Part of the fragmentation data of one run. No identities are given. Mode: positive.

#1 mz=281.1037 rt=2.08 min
281.105 (1.000),
277.078 (0.560),
276.815 (0.271),
268.071 (0.863),
265.147 (0.720),
265.112 (0.320),
263.144 (0.271),
263.090 (0.396),
262.148 (0.289),
260.064 (0.378),
259.067 (0.542),
259.039 (0.284),
252.102 (0.276),
251.096 (0.289),
250.065 (0.276),
247.135 (0.325),
245.150 (0.293),
238.065 (0.307),
226.065 (0.311),
223.061 (0.489),
221.164 (0.325),
206.064 (0.284),
192.035 (0.280),
189.047 (0.293),
185.083 (0.498),
185.013 (0.329),
177.057 (0.293),
167.071 (0.293),
133.089 (0.284),
127.041 (0.329),
127.020 (0.422),
123.050 (0.360),
105.072 (0.293),
99.046 (0.276),
95.051 (0.382),
89.071 (0.351)

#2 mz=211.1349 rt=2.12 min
211.135 (0.177),
193.125 (0.044),
193.081 (0.043),
169.123 (0.096),
167.072 (0.042),
153.093 (0.050),
151.113 (0.040),
150.067 (0.078),
149.061 (1.000),
135.081 (0.050),
105.035 (0.358),
99.045 (0.126)

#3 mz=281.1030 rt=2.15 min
281.102 (0.578),
268.068 (0.734),
266.261 (0.304),
265.138 (0.468),
265.107 (0.561),
263.093 (1.000),
261.068 (0.312),
259.060 (0.591),
238.952 (0.308),
232.031 (0.316),
231.132 (0.300),
225.089 (0.300),
225.042 (0.295),
219.058 (0.270),
207.099 (0.342),
205.126 (0.295),
203.074 (0.304),
202.046 (0.312),
201.055 (0.418),
191.076 (0.295),
189.126 (0.270),
185.080 (0.481),
185.058 (0.304),
182.056 (0.350),
167.072 (0.270),
165.027 (0.300),
163.107 (0.274),
154.063 (0.435),
153.159 (0.308),
152.081 (0.270),
150.022 (0.300),
128.988 (0.274),
127.040 (0.506),
97.029 (0.375),
95.090 (0.283),
90.059 (0.274)

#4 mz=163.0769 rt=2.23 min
163.076 (1.000),
155.042 (0.159),
152.065 (0.152),
145.091 (0.314),
143.108 (0.094),
141.023 (0.044),
139.980 (0.152),
137.095 (0.122),
135.098 (0.118),
134.047 (0.146),
129.999 (0.142),
129.092 (0.129),
128.044 (0.048),
126.937 (0.048),
123.081 (0.105),
117.071 (0.163),
115.055 (0.087),
114.967 (0.113),
105.034 (0.987)

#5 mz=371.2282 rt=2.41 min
371.229 (1.000),
369.704 (0.078),
369.235 (0.095),
369.192 (0.286),
358.225 (0.072),
343.190 (0.073),
337.123 (0.077),
327.199 (0.194),
306.127 (0.086),
301.229 (0.076),
291.097 (0.072),
283.174 (0.099),
283.133 (0.082),
276.124 (0.096),
267.102 (0.076),
265.111 (0.082),
258.131 (0.094),
240.142 (0.073),
239.145 (0.117),
237.134 (0.078),
233.119 (0.087),
224.064 (0.073),
188.108 (0.076),
180.109 (0.078),
177.115 (0.368),
159.083 (0.074),
143.089 (0.089),
142.085 (0.074),
141.093 (0.143),
135.082 (0.082),
133.088 (0.771),
131.074 (0.153),
125.101 (0.092),
124.996 (0.076),
90.065 (0.152),
89.061 (0.271)

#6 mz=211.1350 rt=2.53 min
211.138 (0.186),
195.141 (0.057),
194.132 (0.050),
194.113 (0.045),
193.124 (0.069),
193.087 (0.071),
175.112 (0.041),
165.089 (0.042),
153.092 (0.305),
153.059 (0.046),
150.067 (0.074),
149.062 (1.000),
137.099 (0.045),
123.121 (0.042),
119.087 (0.066),
114.952 (0.045),
110.061 (0.048),
105.035 (0.260),
99.046 (0.122)

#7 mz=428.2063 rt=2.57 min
428.206 (1.000),
410.193 (0.072),
258.111 (0.028),
245.139 (0.045),
185.078 (0.040),
184.075 (0.657),
104.109 (0.306)

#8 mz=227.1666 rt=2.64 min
227.166 (0.173),
210.160 (0.166),
209.156 (1.000),
208.145 (0.051),
191.144 (0.198),
173.135 (0.075),
153.095 (0.055),
151.112 (0.172),
149.136 (0.053),
149.062 (0.113),
139.113 (0.045),
133.103 (0.060),
127.115 (0.162),
127.078 (0.043),
125.096 (0.055),
124.087 (0.046),
123.083 (0.100),
121.104 (0.044),
119.088 (0.043),
109.102 (0.078),
99.047 (0.045)

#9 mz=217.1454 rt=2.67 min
217.143 (1.000),
209.023 (0.115),
201.113 (0.252),
199.138 (0.134),
199.096 (0.182),
189.089 (0.174),
184.111 (0.115),
183.102 (0.195),
181.178 (0.141),
181.121 (0.119),
181.082 (0.119),
176.053 (0.113),
173.085 (0.113),
159.086 (0.121),
158.134 (0.161),
157.069 (0.189),
156.112 (0.111),
156.071 (0.111),
155.146 (0.163),
155.108 (0.122),
155.087 (0.130),
147.064 (0.134),
139.073 (0.126),
130.058 (0.121),
129.974 (0.115),
123.086 (0.152),
121.073 (0.126),
119.085 (0.212),
115.089 (0.134),
115.040 (0.121),
113.097 (0.189),
113.066 (0.122),
97.113 (0.119),
93.071 (0.137),
91.056 (0.182),
81.085 (0.115)

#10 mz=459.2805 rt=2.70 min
459.283 (1.000),
457.298 (0.340),
457.267 (0.320),
457.235 (0.365),
457.205 (0.531),
423.230 (0.295),
330.090 (0.278),
320.101 (0.299),
295.104 (0.365),
283.153 (0.295),
267.161 (0.436),
265.109 (0.286),
261.109 (0.378),
260.147 (0.286),
246.131 (0.282),
239.097 (0.299),
233.079 (0.307),
231.133 (0.378),
227.161 (0.353),
205.089 (0.278),
202.142 (0.411),
199.102 (0.311),
197.129 (0.278),
193.078 (0.303),
187.076 (0.274),
178.156 (0.282),
177.112 (0.568),
162.073 (0.282),
141.092 (0.411),
137.025 (0.274),
133.087 (0.979),
117.094 (0.315),
99.044 (0.328),
97.067 (0.286),
89.061 (0.436),
87.889 (0.353)

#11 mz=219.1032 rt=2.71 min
219.104 (1.000),
217.081 (0.051),
208.089 (0.056),
201.093 (0.074),
191.109 (0.073),
190.101 (0.163),
189.093 (0.261),
189.058 (0.056),
188.089 (0.082),
187.079 (0.079),
186.072 (0.141),
185.110 (0.054),
183.138 (0.059),
183.103 (0.073),
175.075 (0.105),
174.069 (0.215),
173.098 (0.051),
172.116 (0.052),
169.068 (0.080),
167.917 (0.060),
165.093 (0.073),
159.084 (0.074),
159.050 (0.051),
158.069 (0.091),
157.065 (0.123),
146.108 (0.051),
144.057 (0.052),
141.090 (0.058),
141.073 (0.116),
140.839 (0.064),
139.080 (0.059),
137.064 (0.048),
131.046 (0.051),
129.071 (0.080),
120.068 (0.052),
105.035 (0.092)

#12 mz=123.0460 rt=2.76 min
123.045 (1.000),
108.054 (0.025),
105.036 (0.061),
102.877 (0.020),
100.032 (0.061),
99.889 (0.010),
95.086 (0.031),
86.995 (0.035),
79.080 (0.008),
79.056 (0.157),
79.021 (0.032),
78.917 (0.024),
77.988 (0.013)

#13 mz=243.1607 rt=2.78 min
243.161 (0.569),
231.093 (0.150),
227.170 (0.338),
226.119 (0.152),
225.152 (0.462),
225.113 (0.800),
217.132 (0.171),
209.155 (0.460),
209.115 (0.213),
208.144 (0.217),
208.108 (0.182),
207.141 (0.796),
207.104 (1.000),
197.121 (0.208),
190.095 (0.163),
189.095 (0.278),
183.141 (0.165),
183.104 (0.894),
179.109 (0.414),
167.109 (0.210),
165.095 (0.304),
163.110 (0.210),
161.098 (0.377),
151.078 (0.210),
150.108 (0.184),
143.108 (0.165),
139.116 (0.150),
139.077 (0.189),
137.098 (0.215),
134.102 (0.143),
125.099 (0.252),
123.081 (0.180),
119.085 (0.230),
107.088 (0.191),
101.061 (0.213),
99.045 (0.425)

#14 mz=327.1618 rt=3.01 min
327.166 (0.542),
325.200 (0.289),
325.164 (1.000),
309.205 (0.301),
308.208 (0.326),
307.191 (0.393),
295.131 (0.435),
293.209 (0.424),
293.169 (0.354),
292.199 (0.413),
291.196 (0.407),
291.162 (0.317),
283.215 (0.360),
263.131 (0.306),
229.079 (0.301),
216.157 (0.340),
193.126 (0.362),
181.052 (0.388),
171.113 (0.315),
168.113 (0.340),
167.108 (0.320),
165.094 (0.405),
163.076 (0.486),
155.104 (0.447),
153.129 (0.298),
147.117 (0.362),
139.118 (0.332),
137.060 (0.958),
133.087 (0.388),
131.051 (0.298),
125.097 (0.343),
107.087 (0.360),
101.062 (0.295),
99.045 (0.323),
96.072 (0.309),
84.083 (0.312)

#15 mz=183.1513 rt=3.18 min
183.151 (0.786),
167.106 (0.052),
165.094 (0.104),
157.144 (0.066),
156.140 (1.000),
155.048 (0.050),
123.120 (0.050),
98.988 (0.051)

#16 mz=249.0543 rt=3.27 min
249.055 (1.000),
232.143 (0.723),
231.139 (0.506),
230.073 (0.512),
225.095 (0.434),
216.082 (0.325),
213.145 (0.319),
211.108 (0.361),
203.059 (0.319),
191.070 (0.374),
189.094 (0.482),
180.135 (0.422),
173.106 (0.416),
170.127 (0.319),
170.010 (0.343),
167.112 (0.325),
159.113 (0.313),
157.086 (0.771),
150.131 (0.313),
148.979 (0.313),
147.085 (0.434),
145.027 (0.319),
143.089 (0.319),
140.076 (0.313),
135.082 (0.548),
133.105 (0.361),
127.079 (0.361),
121.100 (0.325),
121.061 (0.434),
114.089 (0.434),
111.085 (0.428),
109.066 (0.319),
108.041 (0.385),
99.045 (0.590),
97.060 (0.319),
95.086 (0.392)

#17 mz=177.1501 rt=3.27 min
177.148 (0.427),
163.033 (0.101),
159.141 (0.225),
159.083 (0.106),
149.185 (0.157),
149.059 (0.099),
119.087 (0.104),
117.094 (0.290),
102.101 (0.237),
101.097 (1.000),
83.089 (0.150),
77.058 (0.041)

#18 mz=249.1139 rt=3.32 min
249.113 (1.000),
239.106 (0.192),
238.790 (0.121),
235.087 (0.140),
233.155 (0.180),
232.134 (0.119),
231.141 (0.299),
231.110 (0.192),
231.071 (0.336),
227.098 (0.123),
219.112 (0.159),
218.091 (0.129),
213.167 (0.125),
212.074 (0.173),
209.129 (0.119),
208.115 (0.119),
203.081 (0.211),
195.142 (0.355),
191.144 (0.129),
186.075 (0.127),
178.061 (0.140),
177.081 (0.182),
175.069 (0.131),
170.075 (0.115),
159.084 (0.188),
151.120 (0.117),
149.135 (0.125),
139.071 (0.129),
138.046 (0.161),
133.075 (0.119),
129.074 (0.146),
119.085 (0.138),
117.072 (0.165),
109.102 (0.278),
101.066 (0.144),
89.116 (0.159)

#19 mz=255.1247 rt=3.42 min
169.087 (0.078),
150.064 (0.101),
149.062 (1.000),
105.035 (0.160)

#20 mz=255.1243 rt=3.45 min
252.061 (0.055),
239.129 (0.051),
237.148 (0.069),
220.101 (0.058),
219.140 (0.060),
210.156 (0.052),
209.152 (0.103),
195.103 (0.057),
170.088 (0.102),
169.087 (0.267),
163.077 (0.079),
150.065 (0.136),
149.087 (0.066),
149.062 (1.000),
141.091 (0.054),
136.086 (0.046),
123.083 (0.073),
109.065 (0.047),
105.035 (0.138)

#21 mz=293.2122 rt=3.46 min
293.212 (0.866),
277.180 (0.579),
277.116 (0.427),
276.197 (0.671),
276.160 (0.640),
275.199 (1.000),
275.162 (0.622),
274.176 (0.701),
256.158 (0.524),
244.124 (0.415),
241.148 (0.427),
217.123 (0.439),
209.114 (0.573),
201.136 (0.726),
197.015 (0.512),
194.154 (0.421),
193.123 (0.549),
183.135 (0.476),
183.061 (0.415),
176.075 (0.488),
167.146 (0.634),
157.106 (0.439),
153.137 (0.433),
147.117 (0.598),
138.104 (0.415),
135.081 (0.762),
133.102 (0.683),
131.086 (0.476),
124.078 (0.726),
123.080 (0.628),
123.045 (0.415),
110.119 (0.439),
109.071 (0.433),
107.089 (0.610),
99.042 (0.896),
95.087 (0.451)

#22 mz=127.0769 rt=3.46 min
127.076 (1.000),
124.093 (0.037),
109.101 (0.046),
109.068 (0.123),
108.043 (0.045),
107.103 (0.063),
99.085 (0.084),
99.070 (0.046),
84.052 (0.040),
83.051 (0.510)

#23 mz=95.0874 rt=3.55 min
95.086 (1.000),
93.068 (0.145),
87.398 (0.163),
83.040 (0.178)

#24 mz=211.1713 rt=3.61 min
211.172 (0.104),
193.160 (0.135),
175.150 (0.066),
150.065 (0.151),
149.062 (1.000),
135.118 (0.135),
133.103 (0.047),
119.086 (0.062),
109.103 (0.094),
105.035 (0.282)

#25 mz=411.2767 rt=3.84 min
409.223 (1.000),
409.190 (0.483),
396.241 (0.480),
395.277 (0.328),
395.249 (0.351),
393.263 (0.399),
393.225 (0.344),
391.240 (0.439),
377.271 (0.443),
377.230 (0.385),
375.250 (0.503),
359.237 (0.382),
347.220 (0.301),
301.185 (0.311),
293.215 (0.388),
285.184 (0.314),
240.169 (0.388),
239.173 (0.328),
225.126 (0.324),
221.155 (0.314),
209.119 (0.372),
203.147 (0.375),
183.106 (0.574),
179.105 (0.304),
173.097 (0.328),
165.132 (0.301),
161.093 (0.382),
143.108 (0.740),
141.093 (0.358),
138.100 (0.385),
135.082 (0.406),
125.099 (0.615),
119.088 (0.503),
107.086 (0.521),
97.066 (0.372),
85.066 (0.334)

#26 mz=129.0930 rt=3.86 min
129.093 (1.000),
113.127 (0.182),
111.062 (0.070),
108.876 (0.157),
100.092 (0.182),
84.043 (0.100),
83.051 (0.107),
82.027 (0.118)

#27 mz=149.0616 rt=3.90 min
149.061 (1.000),
137.987 (0.023),
131.887 (0.022),
131.092 (0.031),
107.087 (0.034),
107.048 (0.011),
106.041 (0.031),
105.072 (0.018),
105.035 (0.218),
93.070 (0.031)

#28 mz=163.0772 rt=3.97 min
163.077 (1.000),
156.969 (0.028),
148.030 (0.038),
145.115 (0.038),
145.099 (0.029),
145.070 (0.026),
143.916 (0.028),
135.043 (0.031),
123.013 (0.025),
117.072 (0.028),
106.038 (0.109),
105.036 (0.625),
99.066 (0.026),
93.118 (0.030),
91.054 (0.034)

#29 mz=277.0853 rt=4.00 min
277.088 (1.000),
267.138 (0.137),
261.209 (0.119),
259.175 (0.119),
259.132 (0.119),
243.168 (0.112),
241.179 (0.114),
240.174 (0.117),
227.065 (0.127),
218.115 (0.115),
215.166 (0.115),
208.925 (0.106),
208.130 (0.133),
205.104 (0.217),
204.093 (0.143),
201.099 (0.155),
193.125 (0.115),
191.139 (0.108),
189.157 (0.121),
177.054 (0.123),
161.860 (0.139),
157.099 (0.121),
156.086 (0.106),
145.108 (0.123),
140.109 (0.108),
137.092 (0.151),
137.060 (0.108),
135.084 (0.115),
134.835 (0.147),
133.098 (0.106),
125.096 (0.110),
121.100 (0.104),
117.085 (0.147),
115.076 (0.123),
107.084 (0.125),
105.033 (0.143)

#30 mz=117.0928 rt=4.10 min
117.093 (1.000),
117.077 (0.402),
116.853 (0.177),
116.114 (0.444),
116.105 (0.225),
116.097 (0.385)

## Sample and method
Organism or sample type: Homo sapiens
Acquired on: maXis
Preparation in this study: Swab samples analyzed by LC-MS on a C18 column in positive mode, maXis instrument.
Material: skin swab, chest
Method: C18 column, positive mode, maXis
Dataset: Surferbiome London
